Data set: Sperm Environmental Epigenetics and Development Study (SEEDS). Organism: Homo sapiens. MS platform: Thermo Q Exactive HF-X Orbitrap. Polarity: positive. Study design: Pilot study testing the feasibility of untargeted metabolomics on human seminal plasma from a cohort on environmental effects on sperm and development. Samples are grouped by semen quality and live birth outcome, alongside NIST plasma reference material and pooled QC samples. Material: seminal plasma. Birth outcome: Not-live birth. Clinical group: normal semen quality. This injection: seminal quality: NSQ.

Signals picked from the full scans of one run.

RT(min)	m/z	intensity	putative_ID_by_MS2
1.25	111.0078	1.7e8	C5H3O3+
1.25	187.1079	1.1e8	C8H15N2O3+
1.27	123.0554	6.4e7
1.27	262.1285	5.1e7	C11H20NO6+
1.28	137.0459	1.4e9
1.28	210.5976	5.1e7
1.30	396.1515	4.0e7
1.33	104.1071	8.6e7
1.34	130.0500	3.7e8
1.36	177.0579	3.9e8	C7H13O3S+
1.36	166.0725	2.9e8	C6H8N5O+
1.36	335.0975	2.8e8
1.36	135.0109	1.5e8	C4H7O3S+
1.36	306.1003	5.9e7	C12H20NO6S+
1.36	261.0608	4.1e7
1.36	338.0880	2.8e7
1.36	96.9953	2.4e7
1.38	235.0609	8.2e8
1.38	232.0525	4.6e7
1.38	236.0606	4.1e7
1.38	111.0109	3.3e7	C2H7O3S+
1.44	197.0057	6.0e7
1.44	111.0078	3.4e7	C5H3O3+
1.44	202.1801	3.0e7
1.49	266.6397	6.7e7
1.49	185.6079	2.7e7
1.50	310.1395	8.8e8	C14H20N3O5+
1.50	259.1036	4.2e7	Acadesine, C9H14N4O5 [M+H]+
1.53	217.1182	4.8e7	H-thr-pro-oh, C9H16N2O4 [M+H]+
1.55	136.0757	8.0e8	C8H10NO+
1.55	356.4188	2.9e7
1.55	474.5553	2.7e7
1.56	182.0811	9.8e9
1.56	123.0441	7.5e8
1.56	147.0441	3.3e8	C9H7O2+
1.56	248.1491	1.6e8	CAR 4:0;O, C11H21NO5 [M+H]+
1.56	356.1680	4.0e7
1.58	136.0757	2.0e9	C8H10NO+
1.58	165.0546	1.7e9
1.58	91.0542	2.5e8
1.58	166.0580	1.7e8
1.58	95.0491	1.7e8
1.58	137.0790	1.7e8
1.58	121.0648	7.8e7	C8H9O+
1.58	363.1546	6.9e7	C18H23N2O6+
1.58	137.0598	4.1e7
1.58	103.0542	3.0e7
1.58	118.0651	2.9e7	C8H8N+
1.58	107.0491	2.6e7
1.60	119.0492	4.7e8
1.60	166.0580	1.4e8
1.60	204.0631	2.8e7	C9H11NNaO3+
1.66	123.0441	5.7e7
1.70	365.1672	3.9e7
1.72	113.0345	1.9e9
1.72	267.0586	4.5e8
1.72	245.0767	4.1e8
1.72	104.1070	5.3e7
1.72	96.0080	2.5e7
1.77	132.0992	7.7e7
1.77	132.0985	4.1e7
1.77	134.1061	3.1e7
1.77	132.0975	3.0e7
1.77	132.1113	2.5e7
1.81	235.0607	7.3e7
1.85	139.0026	2.7e7	C6H3O4+
1.88	240.1090	2.5e7	Dihydrobiopterin, C9H13N5O3 [M+H]+
1.90	132.1019	6.8e9
1.90	154.0839	7.8e7
1.92	86.0965	1.2e9
1.92	133.1052	4.7e8
1.96	132.1019	4.6e9
2.03	132.1022	5.4e8
2.06	104.1071	4.3e7
2.08	266.6399	4.9e7
2.11	104.1071	4.1e7
2.18	218.1387	3.7e8
2.23	331.1611	2.4e8
2.30	104.1071	3.9e7
2.33	364.1564	1.2e8
2.38	409.9411	7.9e7
2.38	365.6594	7.4e7
2.38	410.1917	6.4e7
2.43	395.6825	1.1e8
2.43	387.1814	9.1e7
2.43	515.9067	2.5e7
2.45	387.4321	7.1e7
2.45	372.6672	6.6e7
2.45	366.6798	5.2e7
2.55	168.0632	1.3e8
2.55	146.0813	6.6e7
2.57	267.1500	2.9e7
2.60	370.7061	1.2e8
2.62	331.1610	3.3e8
2.62	259.6321	2.0e8
2.62	322.1558	2.9e7
2.64	268.1039	4.2e7
2.71	424.1931	6.9e8
2.71	104.1070	2.7e7
2.75	104.1070	2.7e7
2.78	137.0459	2.4e8
2.78	395.6824	1.7e8
2.78	284.0988	9.9e7	C10H14N5O5+
2.89	424.1932	2.0e8
2.89	262.1648	8.8e7	CAR 5:0;O, C12H23NO5 [M+H]+
2.97	253.1182	6.0e7
2.97	257.1131	3.0e7
2.99	424.1932	2.3e8
3.02	182.0674	4.8e7	C6H8N5O2+
3.17	249.0765	5.1e7
3.24	104.1071	2.7e7
3.32	195.1235	4.1e7
3.34	439.1823	4.4e7	C19H27N4O8+
3.36	166.0863	7.5e9
3.36	188.0682	1.7e8
3.36	107.0492	8.3e7
3.36	91.0543	4.3e7
3.36	95.0492	3.7e7	C6H7O+
3.36	247.1288	3.1e7	C10H19N2O5+
3.38	103.0543	3.0e8	C8H7+
3.38	121.0842	2.4e8
3.38	107.0492	5.6e7
3.38	167.0563	4.1e7
3.38	120.0787	2.7e7
3.42	120.0808	4.7e8	C8H10N+
3.44	104.1070	2.6e7
3.49	482.7220	2.8e8
3.49	482.9723	2.8e8
3.49	643.2934	7.6e7
3.49	483.4734	5.9e7
3.54	113.0346	1.1e8
3.57	167.0564	5.0e7
3.59	431.9696	4.8e7
3.59	432.2202	4.6e7
3.59	575.6240	2.8e7
3.72	482.9677	4.7e7
3.72	483.2183	4.6e7
3.74	448.4567	3.4e7
3.74	448.7074	2.6e7
3.74	173.0809	2.5e7	C8H13O4+
3.76	233.1574	3.6e8
3.76	492.2326	6.1e7
3.76	492.4833	5.7e7
3.78	311.1236	2.2e8	Glutamyltyrosine, C14H18N2O6 [M+H]+
3.81	274.1647	2.7e8	CAR 6:1;O, C13H23NO5 [M+H]+
3.81	191.0735	5.6e7
3.83	249.0764	1.4e8
3.93	245.6472	1.5e9
3.93	412.9774	2.9e8
3.93	413.2279	2.6e8
3.93	247.1286	7.5e7	aspartylleucine, C10H18N2O5 [M+H]+
3.97	116.9860	2.8e7
3.97	164.9846	2.8e7
4.07	413.2232	2.6e7
4.10	398.4737	8.5e8
4.10	398.7236	7.1e8
4.10	530.9622	1.7e8
4.10	399.2246	1.0e8
4.10	494.9110	3.2e7
4.10	268.2144	2.7e7
4.17	279.1339	9.5e7	tyrosyl-proline, C14H18N2O4 [M+H]+
4.20	269.2222	4.5e7
4.20	164.9845	2.7e7
4.29	181.0720	1.7e8	Theobromine, C7H8N4O2 [M+H]+
4.29	449.8881	5.4e7
4.32	523.7383	4.1e7
4.32	523.4876	3.6e7
4.34	468.8956	5.5e8
4.34	702.8397	1.1e8
4.39	409.5545	9.3e8
4.39	337.5295	5.9e8
4.39	613.8282	1.7e8
4.39	460.2401	1.4e8	C19H34N5O8+
4.39	505.7910	1.3e8
4.39	581.2730	2.5e7
4.41	462.4815	6.0e7
4.41	462.7322	5.8e7
4.44	468.8954	1.1e8
4.48	205.0972	1.1e9
4.48	188.0707	1.1e9
4.48	520.0147	9.0e7
4.48	519.7640	8.2e7
4.48	146.0601	8.0e7
4.48	144.0809	4.6e7
4.48	118.0652	4.2e7
4.48	159.0918	4.0e7	C10H11N2+
4.53	668.3055	6.0e7
4.53	398.7193	4.3e7
4.53	398.9700	3.9e7
4.53	541.7729	3.6e7
4.53	541.5223	3.2e7
4.59	116.0707	5.9e7
4.62	432.2089	3.7e8	C17H30N5O8+
4.66	244.1543	1.4e8	CAR 5:1, C12H22NO4 [M]+
4.66	276.1804	4.8e7	CAR 6:0;O, C13H25NO5 [M+H]+
4.66	164.9845	3.1e7
4.69	229.1547	8.4e8
4.69	116.0707	8.6e7
4.69	445.2167	8.4e7
4.69	149.0123	2.4e7
4.73	452.5808	7.9e7
4.73	473.7276	6.7e7
4.73	251.1365	3.6e7
4.76	517.2506	5.7e8
4.76	517.0002	5.5e8
4.76	517.7513	1.7e8
4.76	688.9974	1.2e8
4.76	413.8011	9.3e7
4.76	414.0016	8.7e7
4.79	188.0707	2.6e7
4.83	164.9845	3.0e7
4.86	380.6953	3.0e8
4.90	370.8560	2.1e8
4.95	246.1699	6.6e8
4.95	517.4966	3.5e7
4.95	517.2461	3.2e7
4.95	116.0707	2.9e7
5.02	261.1444	5.1e7
5.05	149.0122	2.8e7
5.07	181.0721	2.9e7
5.10	164.9845	3.2e7
5.17	642.7289	6.5e7
5.17	642.9293	5.7e7
5.17	642.5285	4.0e7
5.17	535.7753	3.8e7
5.17	643.1297	3.7e7
5.20	460.2406	1.7e8
5.20	460.4912	1.6e8
5.20	613.6527	5.9e7
5.20	613.9870	3.3e7
5.20	460.9924	3.2e7
5.25	261.1443	2.6e8	gamma-Glutamylleucine, C11H20N2O5 [M+H]+
5.25	405.7269	7.9e7
5.30	590.0312	1.5e8
5.30	589.7807	1.3e8
5.30	472.2261	4.6e7
5.35	116.9859	3.3e7
5.35	164.9845	3.2e7
5.35	149.0122	2.9e7
5.38	302.1960	5.3e7	CAR 8:1;O, C15H27NO5 [M+H]+
5.43	497.0634	4.9e8
5.43	621.0777	4.3e8
5.43	496.8634	3.9e8
5.43	497.2635	3.5e8
5.43	620.8275	3.3e8
5.43	497.4639	1.6e8
5.43	621.5785	1.4e8
5.43	827.7680	1.1e8
5.46	180.0655	5.8e7	C9H10NO3+
5.46	202.0474	4.8e7
5.46	105.0335	3.8e7
5.46	648.3347	2.9e7
5.46	648.5351	2.7e7
5.48	584.0684	8.3e7
5.51	420.2220	2.9e7
5.53	422.2012	4.0e7
5.55	487.2513	1.8e9
5.57	384.6891	1.3e8
5.57	384.9397	1.1e8
5.57	512.5834	8.7e7
5.57	295.1287	7.1e7
5.57	748.1255	2.8e7
5.62	621.3237	2.6e7
5.67	164.9845	3.5e7
5.67	149.0123	3.4e7
5.70	480.2434	7.7e8
5.70	116.9860	3.4e7
5.72	680.3583	3.3e7
5.75	415.7219	1.7e8
5.75	510.5205	8.4e7
5.75	510.7711	5.0e7
5.75	304.2117	4.8e7	CAR 8:0;O, C15H29NO5 [M+H]+
5.75	263.1389	4.1e7
5.77	628.0857	2.4e8
5.77	502.6699	2.2e8
5.77	628.3361	1.8e8
5.80	533.0405	6.2e7
5.80	532.7898	5.6e7
5.85	304.2117	3.9e7	CAR 8:0;O, C15H29NO5 [M+H]+
5.88	670.5823	5.3e7
5.88	670.3317	3.8e7
5.88	116.9859	3.5e7
5.88	164.9845	3.4e7
5.88	149.0123	3.4e7
5.93	601.3194	1.1e8
6.03	263.1389	1.7e8
6.10	263.1389	2.1e8
6.10	341.6794	1.6e8
6.10	511.2427	1.3e8
6.10	164.9845	3.3e7
6.15	302.1959	7.7e8	C15H28NO5+
6.18	554.6796	3.9e8
6.18	554.8799	3.2e8
6.18	554.4792	2.7e8
6.18	693.0977	2.2e8
6.18	462.4005	2.1e8
6.18	555.0803	1.7e8
6.18	692.8470	1.5e8
6.18	462.2335	1.4e8
6.18	555.2808	7.9e7
6.18	583.3008	7.0e7
6.18	583.0502	6.2e7
6.18	557.8783	2.5e7
6.38	612.3396	2.0e8
6.38	612.0891	1.6e8
6.43	149.0123	3.8e7
6.51	479.3118	3.5e7	C26H43N2O6+
6.54	776.3971	5.4e7
6.54	621.3189	4.6e7
6.54	621.5193	3.9e7
6.54	776.1465	3.7e7
6.54	621.1185	2.8e7
6.67	260.1856	2.4e8
6.70	481.3275	3.4e7
6.80	149.0123	4.3e7
6.80	164.9846	4.0e7
6.83	506.2864	2.5e7
6.96	559.3088	5.4e7	C24H43N6O9+
6.96	394.2587	3.5e7	C22H36NO5+
7.04	545.7676	8.6e7
7.04	636.8185	4.5e7
7.04	679.5376	3.9e7
7.04	636.5678	3.4e7
7.14	396.2743	5.6e7	C22H38NO5+
7.17	149.0122	4.4e7
7.17	164.9845	3.9e7
7.19	712.3675	5.5e7
7.19	712.6180	4.4e7
7.25	738.0493	4.5e7
7.25	737.8823	3.6e7
7.25	885.4579	3.4e7
7.25	885.6583	3.1e7
7.25	738.3832	2.5e7
7.33	506.2862	4.9e7
7.33	606.0614	3.9e7
7.33	605.8108	3.3e7
7.41	149.0122	4.6e7
7.49	164.9845	3.9e7
7.54	612.5145	2.4e8
7.54	612.7146	2.0e8
7.54	765.3915	1.9e8
7.54	612.3143	1.5e8
7.54	612.9149	1.2e8
7.54	765.1411	1.1e8
7.54	613.1153	6.1e7
7.67	149.0122	4.8e7
7.67	116.9859	3.5e7
7.75	617.3216	3.8e8
7.75	617.5218	3.3e8
7.75	617.1213	2.3e8
7.75	771.4002	2.2e8
7.75	617.7220	2.1e8
7.75	771.1497	1.3e8
7.78	634.3323	2.1e8
7.78	634.5828	1.5e8
7.78	634.8334	7.7e7
7.78	845.4408	3.9e7
7.78	635.0840	3.3e7
7.86	164.9845	4.1e7
7.88	716.6207	5.8e7
8.07	771.6466	2.7e7
8.07	617.5185	2.4e7
8.20	516.2959	2.8e7	C29H42NO7+
8.31	149.0122	5.5e7
8.46	723.8574	1.2e8
8.46	579.2872	1.2e8
8.46	579.4876	9.3e7
8.46	723.6069	8.2e7
8.46	579.0868	7.5e7
8.46	579.6879	5.2e7
8.46	579.8884	2.6e7
8.68	149.0122	6.6e7
8.70	139.0730	3.6e7
8.70	163.9767	2.5e7
8.70	173.0288	2.4e7
8.76	185.1149	3.2e7
8.84	149.0123	6.2e7
8.87	205.0600	4.0e7
8.87	183.0782	3.2e7
8.97	793.7898	3.9e7
8.97	793.5894	3.6e7
8.97	793.9901	3.2e7
9.02	393.2244	1.5e8
9.02	317.2109	7.9e7
9.02	353.2320	5.8e7	C20H33O5+
9.02	299.2003	4.6e7	C20H27O2+
9.02	335.2213	3.3e7
9.05	389.1932	7.0e7
9.05	349.2007	3.6e7	C20H29O5+
9.07	149.0122	6.4e7
9.07	116.9860	4.3e7
9.17	149.0122	6.7e7
9.17	164.9845	5.9e7
9.17	139.0730	4.0e7
9.23	456.2415	3.0e7	C23H38NO6S+
9.25	395.2403	1.3e8
9.25	319.2266	7.5e7	C20H31O3+
9.25	301.2160	5.3e7
9.25	355.2477	5.0e7	C20H35O5+
9.25	337.2371	4.2e7	C20H33O4+
